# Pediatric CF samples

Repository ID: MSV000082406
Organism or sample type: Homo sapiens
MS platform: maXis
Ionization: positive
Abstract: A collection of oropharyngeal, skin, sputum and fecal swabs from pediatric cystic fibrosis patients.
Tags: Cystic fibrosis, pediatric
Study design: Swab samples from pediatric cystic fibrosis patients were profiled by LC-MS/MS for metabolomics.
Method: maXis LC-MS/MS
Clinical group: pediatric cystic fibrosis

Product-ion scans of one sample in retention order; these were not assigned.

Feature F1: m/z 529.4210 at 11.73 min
103.0446: 76 / 133.0830: 55 / 179.1074: 52 / 209.1885: 63 /
227.1980: 999 / 228.2008: 78 / 243.1258: 57 / 245.1473: 54 /
487.3233: 54 / 529.4219: 226

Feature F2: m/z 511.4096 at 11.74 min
95.0813: 33 / 109.0984: 47 / 113.0913: 40 / 121.0965: 45 /
167.0714: 35 / 227.1376: 999 / 228.1396: 225 / 307.1133: 36 /
365.1310: 37 / 511.4091: 313

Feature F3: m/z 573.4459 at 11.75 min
227.1978: 999 / 233.1113: 398 / 234.1197: 95 / 261.0976: 66 /
261.1489: 48 / 263.1702: 105 / 291.1903: 329 / 337.1011: 145 /
365.1296: 99 / 573.4451: 399

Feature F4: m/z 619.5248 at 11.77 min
109.0961: 177 / 111.0853: 117 / 227.1972: 336 / 228.1918: 153 /
305.1701: 570 / 311.2887: 195 / 365.1327: 106 / 553.4417: 122 /
617.4782: 145 / 619.5228: 999

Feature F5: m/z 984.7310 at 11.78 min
101.0915: 335 / 117.0889: 564 / 157.1191: 776 / 159.1346: 350 /
175.1301: 864 / 186.1203: 383 / 233.1752: 999 / 679.4480: 381 /
796.5330: 380 / 984.7291: 439

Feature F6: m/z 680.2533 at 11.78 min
283.2616: 53 / 327.2257: 33 / 337.1030: 394 / 338.1057: 84 /
365.1346: 999 / 366.1382: 196 / 367.1419: 38 / 611.4967: 35

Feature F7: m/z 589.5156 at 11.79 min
93.0691: 50 / 137.1062: 43 / 241.2057: 50 / 275.1600: 107 /
276.1614: 44 / 283.2604: 999 / 284.2652: 102 / 305.2445: 64 /
365.1315: 48 / 587.4957: 300

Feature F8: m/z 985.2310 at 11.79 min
117.0885: 516 / 157.1177: 345 / 159.1349: 265 / 175.1286: 999 /
233.1714: 799 / 270.7075: 413 / 273.1853: 340 / 291.2148: 410 /
299.7329: 459 / 985.2313: 522

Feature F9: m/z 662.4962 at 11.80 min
115.0701: 718 / 157.1192: 610 / 175.1290: 598 / 309.2736: 532 /
311.2903: 999 / 312.2960: 379 / 447.2911: 413 / 563.3783: 470 /
659.4963: 616 / 660.5231: 512

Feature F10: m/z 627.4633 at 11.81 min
183.0992: 147 / 306.2778: 127 / 315.1544: 248 / 317.1712: 152 /
471.3818: 999 / 472.3777: 406 / 513.3917: 199 / 624.5757: 320 /
625.4996: 685 / 625.5803: 165

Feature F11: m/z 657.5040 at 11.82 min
309.2753: 999 / 311.2926: 241 / 313.1959: 107 / 345.2061: 182 /
371.2542: 206 / 373.2332: 111 / 447.2901: 157 / 654.5084: 140 /
655.5110: 196 / 657.5069: 366

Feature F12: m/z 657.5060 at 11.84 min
309.2744: 638 / 311.2867: 391 / 345.2034: 481 / 371.2559: 999 /
373.2361: 292 / 505.3353: 210 / 592.5247: 186 / 655.4860: 216 /
655.5338: 282 / 657.5073: 653

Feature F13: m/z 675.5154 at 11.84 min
283.2609: 183 / 307.2650: 49 / 327.2321: 40 / 337.1036: 332 /
365.1311: 999 / 366.1325: 41 / 609.4811: 45 / 673.4934: 96 /
673.5438: 59 / 675.5177: 202

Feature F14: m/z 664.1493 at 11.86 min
117.0875: 629 / 157.1182: 340 / 175.1291: 612 / 233.1681: 754 /
409.2625: 345 / 447.2896: 999 / 505.3387: 371 / 563.3771: 330 /
621.4178: 574 / 661.5314: 329

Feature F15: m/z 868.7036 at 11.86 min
99.1113: 70 / 117.0899: 142 / 151.0988: 92 / 255.2285: 999 /
256.2327: 157 / 263.2290: 110 / 315.2903: 106 / 620.4913: 70 /
865.7073: 176 / 866.6601: 154

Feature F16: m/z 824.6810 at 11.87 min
255.2281: 999 / 309.2694: 93 / 338.1002: 79 / 365.1310: 90 /
387.2959: 93 / 609.4854: 77 / 821.6088: 79 / 821.6654: 91 /
822.6594: 185 / 824.6762: 185

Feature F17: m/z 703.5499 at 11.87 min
309.2829: 331 / 310.2767: 69 / 311.2908: 64 / 365.1325: 999 /
366.1384: 76 / 401.2285: 99 / 633.5076: 56 / 701.4789: 60 /
701.5419: 116 / 703.5432: 400

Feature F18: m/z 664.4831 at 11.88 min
115.0716: 419 / 117.0869: 999 / 157.1205: 494 / 175.1295: 506 /
233.1729: 524 / 389.2472: 381 / 447.2911: 360 / 505.3328: 593 /
563.3742: 453 / 621.4196: 487

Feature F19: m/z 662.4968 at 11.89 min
117.0879: 730 / 157.1202: 800 / 175.1289: 999 / 215.1582: 583 /
233.1720: 518 / 291.2121: 551 / 447.2912: 616 / 505.3319: 528 /
563.3772: 673 / 659.5231: 501

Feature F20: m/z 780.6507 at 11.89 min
117.0862: 104 / 125.0549: 73 / 151.1129: 77 / 221.1116: 72 /
255.2294: 999 / 256.2375: 110 / 299.2651: 72 / 777.5777: 199 /
778.5689: 103 / 780.6608: 127

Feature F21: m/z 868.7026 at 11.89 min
255.2311: 999 / 256.2289: 187 / 307.2582: 121 / 323.1157: 92 /
865.5819: 135 / 865.6503: 127 / 865.6990: 137 / 866.5804: 100 /
866.6868: 177 / 868.7001: 402

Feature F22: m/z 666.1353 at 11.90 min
117.0854: 691 / 157.1197: 479 / 175.1288: 610 / 233.1724: 971 /
447.2901: 874 / 505.3340: 760 / 563.3765: 490 / 621.4147: 754 /
663.5548: 999 / 664.5582: 773

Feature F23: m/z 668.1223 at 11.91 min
117.0858: 475 / 389.2512: 561 / 429.2747: 398 / 438.2856: 372 /
447.2939: 766 / 505.3347: 453 / 563.3782: 431 / 621.4202: 454 /
665.5610: 784 / 668.1210: 999

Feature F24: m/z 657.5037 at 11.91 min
137.1027: 136 / 175.1257: 235 / 233.1706: 287 / 305.2458: 144 /
309.2767: 999 / 310.2758: 123 / 311.2972: 226 / 371.2528: 151 /
655.5289: 559 / 657.5027: 643

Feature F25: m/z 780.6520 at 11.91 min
99.0384: 74 / 128.1495: 67 / 175.1283: 98 / 177.1092: 103 /
184.1513: 69 / 241.2106: 65 / 255.2300: 999 / 256.2275: 98 /
441.2584: 74 / 780.6439: 177

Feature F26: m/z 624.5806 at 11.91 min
100.1051: 121 / 151.1054: 130 / 211.0848: 142 / 319.3050: 253 /
329.2119: 128 / 343.2154: 240 / 365.1288: 148 / 621.5364: 620 /
622.5648: 376 / 624.5818: 999

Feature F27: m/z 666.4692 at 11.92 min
117.0867: 862 / 175.1296: 528 / 233.1710: 797 / 389.2516: 646 /
447.2929: 999 / 505.3316: 742 / 563.3732: 693 / 621.4172: 641 /
663.5507: 979 / 664.5569: 704

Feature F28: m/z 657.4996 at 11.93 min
117.0885: 310 / 305.2422: 221 / 306.2493: 135 / 309.2773: 999 /
310.2788: 133 / 311.2913: 340 / 505.3367: 155 / 654.5414: 140 /
655.5355: 364 / 657.5080: 513

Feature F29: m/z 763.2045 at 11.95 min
99.0744: 443 / 117.0870: 442 / 157.1190: 520 / 233.1707: 999 /
389.2502: 527 / 505.3322: 648 / 563.3724: 798 / 679.4549: 723 /
737.4944: 535 / 761.5557: 480

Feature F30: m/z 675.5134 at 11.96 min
283.2598: 174 / 323.1913: 180 / 327.2249: 187 / 337.1012: 462 /
365.1328: 999 / 366.1369: 68 / 563.3861: 58 / 605.4525: 157 /
673.5187: 90 / 675.5121: 207

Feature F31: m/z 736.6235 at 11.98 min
145.0960: 125 / 255.2288: 999 / 256.2334: 240 / 297.1700: 105 /
411.3828: 117 / 453.2945: 288 / 454.3015: 97 / 605.4601: 111 /
734.5517: 103 / 736.6226: 157

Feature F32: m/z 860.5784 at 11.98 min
81.0301: 76 / 115.0700: 87 / 307.2607: 177 / 308.2588: 80 /
365.1320: 78 / 505.3328: 80 / 792.5933: 999 / 793.5969: 533 /
857.6603: 175 / 858.6187: 124

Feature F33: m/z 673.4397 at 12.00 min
151.1053: 187 / 235.1283: 252 / 283.2574: 238 / 323.1995: 250 /
325.2094: 251 / 327.2266: 278 / 357.2803: 190 / 387.2493: 178 /
605.4491: 999 / 606.4504: 305

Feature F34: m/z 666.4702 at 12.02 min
117.0867: 681 / 175.1287: 713 / 215.1439: 529 / 233.1724: 999 /
447.2934: 914 / 505.3325: 673 / 563.3748: 588 / 621.4155: 640 /
663.5511: 873 / 664.5629: 578

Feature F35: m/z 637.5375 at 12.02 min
227.1978: 108 / 283.2612: 170 / 284.2631: 72 / 325.1971: 100 /
337.0852: 65 / 337.1061: 84 / 339.2931: 58 / 634.4998: 97 /
635.5234: 361 / 637.5333: 999

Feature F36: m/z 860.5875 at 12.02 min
226.9483: 92 / 307.2664: 257 / 337.1128: 71 / 549.4155: 79 /
680.6343: 74 / 792.5944: 999 / 793.5951: 596 / 794.6201: 99 /
857.6546: 75 / 858.6489: 80

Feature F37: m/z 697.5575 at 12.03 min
256.2341: 112 / 305.1703: 125 / 305.2456: 236 / 383.2184: 119 /
385.2229: 170 / 413.2666: 109 / 439.3154: 117 / 632.4647: 151 /
695.5570: 388 / 697.5554: 999

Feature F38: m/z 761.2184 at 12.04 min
117.0865: 902 / 157.1164: 435 / 175.1285: 875 / 233.1704: 999 /
291.2103: 558 / 445.2294: 478 / 467.3034: 380 / 505.3279: 400 /
679.4662: 619 / 759.5964: 585

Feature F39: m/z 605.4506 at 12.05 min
109.0957: 191 / 245.2211: 221 / 306.2751: 182 / 323.1935: 263 /
325.2084: 999 / 326.2163: 243 / 327.2195: 276 / 365.1310: 361 /
603.4833: 207 / 605.4502: 433

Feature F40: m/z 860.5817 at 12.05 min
253.8353: 104 / 543.4428: 146 / 577.4142: 98 / 613.5403: 106 /
680.6137: 145 / 792.5923: 999 / 793.5842: 472 / 794.5925: 150 /
857.6176: 117 / 858.6479: 258

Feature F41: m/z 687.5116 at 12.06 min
283.2595: 99 / 395.3651: 106 / 401.2218: 310 / 403.2411: 999 /
404.2440: 292 / 409.2726: 96 / 503.3133: 126 / 667.4537: 178 /
685.5106: 261 / 687.5195: 674

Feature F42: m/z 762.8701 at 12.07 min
117.0876: 386 / 175.1295: 539 / 186.1205: 301 / 233.1733: 999 /
389.2443: 581 / 445.2975: 352 / 463.2982: 330 / 467.3097: 364 /
505.3351: 419 / 737.5070: 352

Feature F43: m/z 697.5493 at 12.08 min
283.2644: 100 / 305.2493: 122 / 385.2353: 77 / 387.2463: 73 /
413.2610: 144 / 443.3526: 72 / 631.4665: 77 / 695.5298: 195 /
695.5837: 120 / 697.5568: 999

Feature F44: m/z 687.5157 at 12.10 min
241.0725: 130 / 297.2794: 185 / 403.2424: 686 / 404.2479: 269 /
408.2576: 117 / 554.8698: 120 / 621.4108: 131 / 668.1339: 165 /
685.5048: 200 / 687.5123: 999

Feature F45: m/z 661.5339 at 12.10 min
117.0858: 406 / 309.2764: 999 / 311.2907: 525 / 389.2513: 367 /
447.2908: 326 / 505.3348: 275 / 563.3763: 282 / 621.4091: 250 /
659.5160: 566 / 661.5316: 645

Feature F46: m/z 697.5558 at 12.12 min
153.0863: 78 / 249.1434: 72 / 251.1261: 113 / 383.2168: 125 /
411.2462: 97 / 413.2647: 133 / 631.4562: 152 / 695.5217: 266 /
695.5691: 277 / 697.5544: 999

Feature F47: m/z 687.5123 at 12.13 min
337.3016: 111 / 371.2364: 150 / 380.2422: 159 / 389.2418: 118 /
403.2422: 999 / 404.2570: 264 / 409.2727: 179 / 685.4894: 169 /
685.5314: 192 / 687.5104: 797

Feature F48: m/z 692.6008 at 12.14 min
255.2295: 999 / 256.2333: 186 / 283.2552: 216 / 297.2773: 78 /
309.2771: 90 / 311.2916: 77 / 689.5422: 164 / 690.5109: 90 /
690.5570: 112 / 692.5997: 156

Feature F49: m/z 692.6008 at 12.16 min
87.0426: 46 / 133.0819: 52 / 255.2291: 999 / 256.2337: 169 /
283.2579: 77 / 309.2740: 122 / 383.2190: 59 / 552.3704: 47 /
667.4806: 67 / 689.5312: 95

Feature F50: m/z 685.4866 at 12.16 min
115.0700: 447 / 117.0869: 659 / 175.1304: 558 / 215.1386: 421 /
233.1730: 403 / 389.2424: 489 / 403.2431: 441 / 679.4544: 494 /
683.5399: 999 / 685.4938: 473

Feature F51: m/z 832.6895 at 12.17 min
307.2621: 999 / 308.2672: 291 / 311.2934: 428 / 547.4061: 129 /
549.4332: 323 / 631.4507: 150 / 829.5626: 191 / 829.6345: 468 /
830.6354: 281 / 832.6794: 472

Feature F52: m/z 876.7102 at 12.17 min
108.0821: 170 / 307.2596: 999 / 311.2936: 410 / 439.3423: 234 /
467.3127: 159 / 795.5351: 145 / 873.6397: 299 / 873.6754: 241 /
874.6713: 186 / 876.7092: 322

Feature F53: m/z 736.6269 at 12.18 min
255.2288: 999 / 256.2332: 174 / 283.2626: 94 / 297.2762: 49 /
387.3084: 43 / 736.6304: 155

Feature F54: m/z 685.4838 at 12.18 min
117.0876: 530 / 175.1281: 342 / 186.1209: 405 / 233.1699: 350 /
447.2882: 705 / 617.5063: 363 / 618.5333: 349 / 621.4184: 547 /
679.4589: 373 / 683.5339: 999

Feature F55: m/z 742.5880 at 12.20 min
195.0962: 119 / 307.2594: 431 / 337.1066: 105 / 605.4477: 182 /
609.4787: 130 / 739.5360: 154 / 739.5861: 275 / 740.5320: 139 /
740.6064: 337 / 742.5924: 999

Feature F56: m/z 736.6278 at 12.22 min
226.9496: 31 / 241.2161: 32 / 255.2285: 999 / 256.2310: 150 /
259.1682: 32 / 283.2616: 110 / 453.2498: 34 / 453.2943: 57 /
734.6223: 31 / 736.6208: 88

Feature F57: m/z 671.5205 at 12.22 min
283.2635: 110 / 387.2462: 999 / 388.2507: 378 / 389.2309: 115 /
605.4572: 141 / 667.7680: 98 / 668.7914: 145 / 669.4958: 155 /
669.5325: 128 / 671.5161: 916

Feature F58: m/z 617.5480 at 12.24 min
125.0953: 170 / 265.2497: 173 / 303.1884: 191 / 309.2776: 999 /
310.2781: 436 / 311.2888: 459 / 333.1978: 301 / 614.5137: 240 /
615.4928: 856 / 617.5444: 537

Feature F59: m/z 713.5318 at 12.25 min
123.1116: 87 / 309.2731: 151 / 367.1478: 85 / 401.2289: 604 /
402.2323: 119 / 403.2446: 111 / 710.4813: 89 / 711.5296: 123 /
711.5867: 187 / 713.5333: 999

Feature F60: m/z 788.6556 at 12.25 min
100.1088: 187 / 307.2615: 999 / 308.2654: 304 / 311.2924: 177 /
313.2735: 250 / 339.2904: 568 / 445.2323: 456 / 577.5237: 188 /
785.6200: 328 / 786.6087: 332

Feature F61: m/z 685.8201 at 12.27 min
117.0861: 999 / 175.1288: 865 / 186.1181: 374 / 233.1715: 754 /
447.2903: 555 / 496.3326: 331 / 505.3300: 426 / 617.5054: 313 /
621.4180: 304 / 679.4622: 590

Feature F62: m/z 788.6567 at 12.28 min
184.0673: 201 / 307.2609: 999 / 308.2646: 319 / 311.2921: 154 /
313.2746: 450 / 339.2874: 178 / 445.2315: 330 / 577.5208: 164 /
785.6138: 544 / 786.6113: 273

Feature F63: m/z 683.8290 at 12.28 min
117.0883: 654 / 157.1178: 433 / 175.1293: 588 / 233.1730: 488 /
338.1069: 434 / 365.1338: 662 / 366.1369: 999 / 389.2518: 409 /
447.2939: 413 / 505.3379: 452

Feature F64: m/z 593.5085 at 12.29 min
121.0963: 74 / 209.1942: 54 / 247.2351: 50 / 249.1390: 47 /
283.2658: 97 / 284.2569: 53 / 313.2163: 50 / 590.5153: 70 /
591.4985: 199 / 593.5093: 999

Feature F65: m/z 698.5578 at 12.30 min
282.2772: 99 / 307.2559: 165 / 383.2213: 108 / 387.2564: 134 /
413.2633: 152 / 631.4550: 143 / 631.4941: 121 / 695.5214: 296 /
695.5724: 184 / 698.5613: 999

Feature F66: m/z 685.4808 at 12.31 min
117.0852: 676 / 157.1176: 607 / 175.1289: 999 / 233.1734: 583 /
447.2880: 736 / 505.3369: 777 / 563.3750: 741 / 617.5101: 619 /
621.4241: 731 / 679.4532: 593

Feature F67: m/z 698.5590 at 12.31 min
151.1043: 96 / 257.2329: 82 / 307.2564: 196 / 309.2878: 79 /
337.1090: 99 / 631.4751: 95 / 695.5787: 362 / 696.5157: 100 /
696.5936: 183 / 698.5570: 999

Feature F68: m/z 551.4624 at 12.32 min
145.0947: 75 / 151.0726: 71 / 156.9814: 76 / 185.1285: 70 /
197.1309: 110 / 282.2867: 114 / 450.4063: 75 / 533.5267: 88 /
549.4837: 249 / 551.4668: 999

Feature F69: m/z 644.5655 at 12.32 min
255.2295: 999 / 297.2673: 124 / 307.1865: 182 / 311.2895: 160 /
329.2062: 428 / 337.1038: 228 / 578.5137: 145 / 641.5146: 143 /
642.5125: 244 / 644.5635: 818

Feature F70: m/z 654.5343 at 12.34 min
337.1021: 999 / 338.1053: 372 / 339.1095: 47 / 369.2365: 59 /
654.5345: 108

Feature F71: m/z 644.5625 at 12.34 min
255.2288: 999 / 283.2644: 167 / 306.2748: 146 / 307.1739: 135 /
317.1699: 178 / 329.2143: 240 / 331.2224: 159 / 485.3960: 156 /
641.4875: 258 / 644.5601: 526

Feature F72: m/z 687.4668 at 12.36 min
117.0864: 341 / 157.1173: 308 / 175.1275: 323 / 331.2025: 287 /
389.2448: 459 / 447.2888: 451 / 505.3350: 283 / 617.5114: 527 /
679.4606: 505 / 687.4655: 999

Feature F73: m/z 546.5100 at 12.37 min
123.0691: 73 / 227.1987: 72 / 233.0801: 125 / 261.1803: 78 /
269.2370: 82 / 273.2173: 69 / 276.1313: 69 / 283.2624: 999 /
284.2612: 191 / 337.1017: 455

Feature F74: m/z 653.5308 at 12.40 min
337.1018: 999 / 338.1074: 205 / 339.1053: 39 / 653.5312: 197

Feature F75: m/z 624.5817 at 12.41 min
306.2777: 85 / 311.1827: 79 / 317.2885: 60 / 319.3082: 402 /
320.3192: 60 / 329.1991: 70 / 621.5354: 215 / 622.5035: 171 /
622.5406: 317 / 624.5833: 999

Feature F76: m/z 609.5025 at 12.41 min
135.1121: 143 / 153.1225: 137 / 299.1584: 142 / 305.2497: 109 /
305.2935: 151 / 307.2787: 109 / 327.2231: 160 / 355.0680: 120 /
607.5227: 122 / 609.5001: 999

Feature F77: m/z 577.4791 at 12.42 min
173.1302: 83 / 235.1281: 285 / 261.1053: 207 / 261.1310: 116 /
337.1051: 237 / 338.1033: 176 / 365.1304: 159 / 367.1424: 83 /
575.4240: 177 / 577.4854: 999

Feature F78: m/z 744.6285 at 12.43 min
234.1534: 62 / 261.1080: 61 / 307.2584: 925 / 308.2611: 285 /
345.2374: 63 / 365.1340: 105 / 679.4525: 62 / 741.5826: 999 /
742.5856: 390 / 744.6270: 78

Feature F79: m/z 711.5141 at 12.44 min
361.2281: 158 / 365.1341: 550 / 366.1391: 999 / 401.2216: 576 /
402.2385: 198 / 643.5333: 843 / 644.5273: 277 / 686.7977: 284 /
687.1352: 275 / 709.5609: 422

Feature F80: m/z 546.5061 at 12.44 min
124.0824: 131 / 133.0811: 69 / 252.2713: 65 / 264.2633: 75 /
283.2595: 999 / 284.2603: 175 / 337.0991: 316 / 338.1038: 66 /
365.1311: 66 / 527.3890: 85

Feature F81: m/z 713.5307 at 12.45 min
159.1119: 83 / 401.2279: 999 / 402.2279: 156 / 427.2812: 128 /
643.5228: 390 / 644.5347: 236 / 687.1401: 143 / 710.5786: 118 /
711.5524: 268 / 713.5308: 664

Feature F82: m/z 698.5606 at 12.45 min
125.0939: 138 / 217.1215: 140 / 253.0625: 222 / 283.2655: 220 /
307.2622: 827 / 561.5018: 145 / 695.5235: 264 / 695.5792: 853 /
696.5930: 275 / 698.5541: 999

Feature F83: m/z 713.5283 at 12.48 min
399.2091: 123 / 401.2270: 999 / 402.1940: 89 / 402.2418: 200 /
643.5239: 452 / 644.5269: 204 / 687.4620: 202 / 710.5925: 101 /
711.5062: 151 / 713.5298: 690

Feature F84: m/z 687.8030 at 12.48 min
186.1218: 380 / 233.1736: 378 / 409.2625: 441 / 447.2923: 548 /
505.3334: 566 / 563.3792: 406 / 621.4158: 446 / 679.4624: 466 /
685.4363: 999 / 687.8031: 591

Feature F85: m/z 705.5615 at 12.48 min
133.0947: 30 / 283.2639: 32 / 361.2369: 65 / 365.1343: 999 /
366.1390: 218 / 607.3871: 41 / 639.4927: 147 / 703.5471: 59 /
705.5611: 185

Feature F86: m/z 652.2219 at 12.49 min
255.2294: 107 / 256.2334: 44 / 337.1016: 999 / 338.1067: 244

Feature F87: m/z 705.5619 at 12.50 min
267.1551: 58 / 297.1648: 45 / 311.2963: 40 / 365.1328: 999 /
366.1385: 243 / 607.3997: 35 / 639.4944: 93 / 640.4931: 64 /
703.5370: 68 / 705.5674: 206

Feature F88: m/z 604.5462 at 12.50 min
200.9533: 88 / 233.1110: 106 / 245.2213: 123 / 255.2283: 999 /
256.2346: 197 / 283.2520: 137 / 297.2815: 109 / 309.2758: 163 /
327.2365: 96 / 365.1347: 464

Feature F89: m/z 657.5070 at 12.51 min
307.2604: 271 / 309.2817: 324 / 317.1694: 924 / 318.1750: 281 /
343.2216: 270 / 345.2006: 270 / 653.5359: 415 / 654.5367: 999 /
655.5381: 681 / 657.5023: 319

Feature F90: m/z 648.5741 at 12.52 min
255.2294: 320 / 256.2312: 77 / 283.2593: 33 / 337.1018: 999 /
338.1043: 131

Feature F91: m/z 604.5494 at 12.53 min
135.1152: 99 / 175.1421: 76 / 255.2277: 999 / 256.2333: 183 /
283.2584: 139 / 291.1930: 87 / 299.2479: 65 / 365.1331: 256 /
368.1460: 69 / 402.1242: 85

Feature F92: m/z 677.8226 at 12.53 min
233.1722: 43 / 337.1029: 454 / 338.1038: 58 / 365.1332: 999 /
366.1357: 176 / 551.3267: 77 / 607.3896: 195 / 608.3902: 64 /
663.4531: 386 / 664.4510: 141

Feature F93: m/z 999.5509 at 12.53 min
337.1023: 999 / 338.1049: 185 / 339.1085: 31 / 685.4363: 113 /
686.4448: 35

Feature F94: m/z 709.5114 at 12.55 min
365.1335: 999 / 366.1384: 258 / 495.2671: 114 / 551.3234: 244 /
552.3245: 100 / 607.3898: 333 / 608.3904: 134 / 663.4539: 213 /
706.5703: 92 / 707.5729: 69

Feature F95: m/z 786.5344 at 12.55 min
123.0851: 91 / 124.0822: 999 / 125.0837: 106 / 184.0687: 122 /
307.2605: 318 / 308.2667: 58 / 445.2275: 92 / 783.5508: 88 /
783.8630: 84 / 784.2086: 86

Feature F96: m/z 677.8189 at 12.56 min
337.1030: 396 / 338.1066: 73 / 365.1330: 884 / 366.1364: 180 /
551.3253: 176 / 552.3271: 42 / 607.3900: 524 / 608.3958: 137 /
663.4529: 999 / 664.4557: 277

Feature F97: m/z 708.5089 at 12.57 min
365.1344: 999 / 366.1396: 234 / 495.2615: 321 / 551.3290: 562 /
552.3320: 260 / 607.3903: 609 / 608.3953: 196 / 663.4495: 560 /
705.5650: 302 / 706.5640: 257

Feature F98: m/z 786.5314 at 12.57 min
123.0883: 36 / 124.0825: 999 / 125.0838: 128 / 184.0695: 38 /
307.2590: 171 / 308.2625: 45 / 445.2309: 102 / 612.3984: 31 /
783.5989: 57 / 784.5381: 50

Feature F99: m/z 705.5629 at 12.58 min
365.1339: 999 / 366.1352: 120 / 495.2642: 219 / 551.3243: 364 /
607.3864: 299 / 608.3863: 92 / 663.4493: 242 / 664.4571: 120 /
685.4372: 149 / 705.5599: 422

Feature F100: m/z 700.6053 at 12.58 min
141.1591: 71 / 226.9445: 142 / 253.0612: 84 / 307.2605: 746 /
308.2574: 136 / 466.2982: 72 / 685.4308: 180 / 686.4288: 88 /
697.5589: 999 / 698.5563: 548

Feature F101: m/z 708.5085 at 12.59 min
365.1344: 999 / 366.1379: 317 / 495.2647: 383 / 551.3257: 645 /
607.3864: 639 / 608.3942: 359 / 663.4525: 517 / 664.4598: 241 /
705.5639: 266 / 706.5684: 238

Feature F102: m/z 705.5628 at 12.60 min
365.1328: 999 / 366.1359: 184 / 495.2636: 299 / 551.3267: 591 /
552.3327: 130 / 607.3877: 624 / 608.3916: 218 / 663.4505: 378 /
664.4565: 115 / 705.5590: 566

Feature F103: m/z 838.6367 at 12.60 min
173.0711: 127 / 184.0709: 85 / 187.1115: 72 / 231.1926: 68 /
233.1685: 72 / 255.2232: 93 / 311.2946: 159 / 312.2997: 67 /
836.7158: 73 / 838.6360: 999

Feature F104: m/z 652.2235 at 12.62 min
255.2278: 108 / 256.2284: 36 / 337.1022: 999 / 338.1031: 198 /
339.1085: 44

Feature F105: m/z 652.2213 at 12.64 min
255.2296: 45 / 256.2311: 33 / 337.1020: 999 / 338.1049: 231

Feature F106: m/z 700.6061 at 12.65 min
226.9437: 85 / 233.1755: 147 / 307.2603: 999 / 308.2627: 193 /
371.2379: 84 / 387.2505: 68 / 389.2236: 164 / 685.4402: 70 /
697.5554: 328 / 698.5671: 231

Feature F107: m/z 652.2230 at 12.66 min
255.2295: 42 / 337.1017: 999 / 338.1052: 222 / 339.1045: 32

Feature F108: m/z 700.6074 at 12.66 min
175.1298: 97 / 307.2615: 999 / 308.2590: 114 / 385.2355: 80 /
389.2258: 47 / 403.2482: 60 / 685.4382: 45 / 697.1390: 49 /
697.5494: 245 / 698.5546: 216

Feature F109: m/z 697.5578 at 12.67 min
117.0891: 92 / 298.9756: 101 / 307.2609: 999 / 308.2619: 286 /
385.2270: 368 / 418.3275: 203 / 694.5497: 120 / 695.5212: 163 /
695.5568: 231 / 697.5558: 877

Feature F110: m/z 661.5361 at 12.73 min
311.2953: 100 / 317.1772: 100 / 379.2590: 120 / 495.2621: 369 /
551.3296: 207 / 552.3238: 114 / 607.3968: 118 / 658.5059: 126 /
659.5178: 172 / 661.5379: 999

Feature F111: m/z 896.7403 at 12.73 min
195.1476: 99 / 226.9517: 118 / 283.2604: 999 / 284.2600: 134 /
365.1375: 120 / 597.4149: 109 / 893.6990: 143 / 894.6506: 158 /
894.7189: 151 / 896.7394: 474

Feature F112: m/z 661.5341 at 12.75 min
317.1630: 208 / 318.1749: 118 / 375.2456: 91 / 379.2499: 126 /
495.2612: 306 / 551.3311: 308 / 591.4944: 83 / 658.5107: 173 /
659.5212: 121 / 661.5361: 999

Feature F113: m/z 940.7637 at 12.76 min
177.1201: 122 / 283.2605: 999 / 284.2700: 167 / 307.2632: 242 /
308.2572: 152 / 327.2924: 144 / 595.4605: 141 / 937.7565: 153 /
938.7454: 156 / 940.7609: 413

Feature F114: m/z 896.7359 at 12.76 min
133.0793: 127 / 226.9438: 120 / 283.2605: 999 / 284.2643: 410 /
395.3777: 162 / 669.4985: 135 / 893.7068: 140 / 894.6414: 227 /
894.6922: 222 / 896.7302: 566

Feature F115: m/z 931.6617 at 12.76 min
233.1714: 72 / 337.1024: 999 / 338.1101: 126 / 365.1314: 74 /
557.4320: 83 / 617.5491: 366 / 618.5628: 161 / 622.4228: 67 /
927.7042: 101 / 928.6605: 119

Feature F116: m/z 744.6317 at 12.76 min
183.2070: 71 / 226.9493: 101 / 307.2598: 999 / 308.2601: 210 /
311.2912: 120 / 365.1279: 77 / 429.2648: 79 / 617.5270: 76 /
619.5301: 94 / 742.5870: 96

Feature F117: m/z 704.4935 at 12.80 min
117.0859: 134 / 157.1211: 93 / 175.1309: 89 / 233.1727: 100 /
307.2615: 133 / 308.2651: 69 / 365.1336: 999 / 366.1382: 181 /
447.2908: 81 / 505.3350: 98

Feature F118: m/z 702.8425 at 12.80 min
117.0859: 180 / 175.1301: 265 / 233.1758: 214 / 273.1852: 167 /
307.2600: 999 / 308.2657: 276 / 365.1342: 575 / 389.2487: 164 /
699.5613: 149 / 700.6077: 326
